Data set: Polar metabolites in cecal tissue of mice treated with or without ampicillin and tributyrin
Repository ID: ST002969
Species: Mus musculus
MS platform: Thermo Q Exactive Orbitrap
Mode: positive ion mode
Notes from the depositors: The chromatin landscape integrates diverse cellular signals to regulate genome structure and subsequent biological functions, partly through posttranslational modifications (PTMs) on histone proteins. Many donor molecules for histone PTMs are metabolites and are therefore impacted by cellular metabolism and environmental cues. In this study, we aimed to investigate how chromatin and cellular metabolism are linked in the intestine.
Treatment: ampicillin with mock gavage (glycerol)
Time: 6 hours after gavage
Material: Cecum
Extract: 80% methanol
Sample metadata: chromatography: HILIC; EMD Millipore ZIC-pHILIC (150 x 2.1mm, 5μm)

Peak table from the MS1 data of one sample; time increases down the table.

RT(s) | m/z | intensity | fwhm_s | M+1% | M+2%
783 | 471.170 | 4.3e4 | 11 | - | -
785 | 542.233 | 5.5e5 | 15 | 17 | 3
785 | 777.351 | 3.5e5 | 11 | 28 | 10
785 | 786.163 | 3.0e5 | 15 | 34 | 8
785 | 558.205 | 9.7e4 | 15 | 19 | 11
785 | 618.268 | 7.8e4 | 15 | 24 | -
785 | 492.156 | 5.2e4 | 13 | - | -
786 | 673.301 | 2.6e5 | 13 | 22 | -
786 | 804.369 | 1.3e5 | 13 | 34 | -
786 | 689.273 | 1.0e5 | 13 | 26 | 11
786 | 525.154 | 7.9e4 | 21 | - | -
786 | 820.342 | 4.2e4 | 13 | 34 | -
788 | 782.387 | 1.6e5 | 11 | 30 | 7
788 | 509.180 | 1.3e5 | 23 | - | -
788 | 749.337 | 4.3e4 | 15 | 30 | -
790 | 543.219 | 4.1e4 | 13 | 56 | -
792 | 249.156 | 5.5e5 | 11 | - | -
792 | 264.143 | 4.8e5 | 17 | - | -
792 | 809.405 | 2.4e5 | 11 | 32 | 7
792 | 656.354 | 2.2e5 | 11 | 25 | 6
792 | 825.379 | 1.9e5 | 11 | 31 | 13
792 | 787.423 | 1.5e5 | 9 | 35 | 7
792 | 694.310 | 1.2e5 | 11 | 25 | 10
792 | 547.268 | 1.1e5 | 13 | 14 | -
792 | 754.373 | 1.1e5 | 13 | 32 | 10
792 | 623.304 | 5.2e4 | 11 | 24 | -
794 | 678.336 | 2.6e5 | 11 | 24 | 5
794 | 547.253 | 1.5e5 | 13 | 39 | 24
794 | 563.240 | 7.6e4 | 11 | 18 | 11
794 | 605.303 | 4.4e4 | 15 | 26 | -
794 | 776.355 | 4.3e4 | 11 | - | -
796 | 361.165 | 6.0e5 | 21 | - | -
796 | 496.216 | 7.6e4 | 11 | 18 | -
799 | 136.048 | 4.3e5 | 11 | - | -
803 | 132.028 | 4.6e5 | 8 | - | -
803 | 268.051 | 3.3e5 | 10 | - | -
803 | 87.055 | 2.4e5 | 6 | - | -
805 | 234.077 | 4.6e5 | 15 | - | -
805 | 91.052 | 3.5e5 | 13 | - | -
805 | 164.029 | 2.9e5 | 11 | - | -
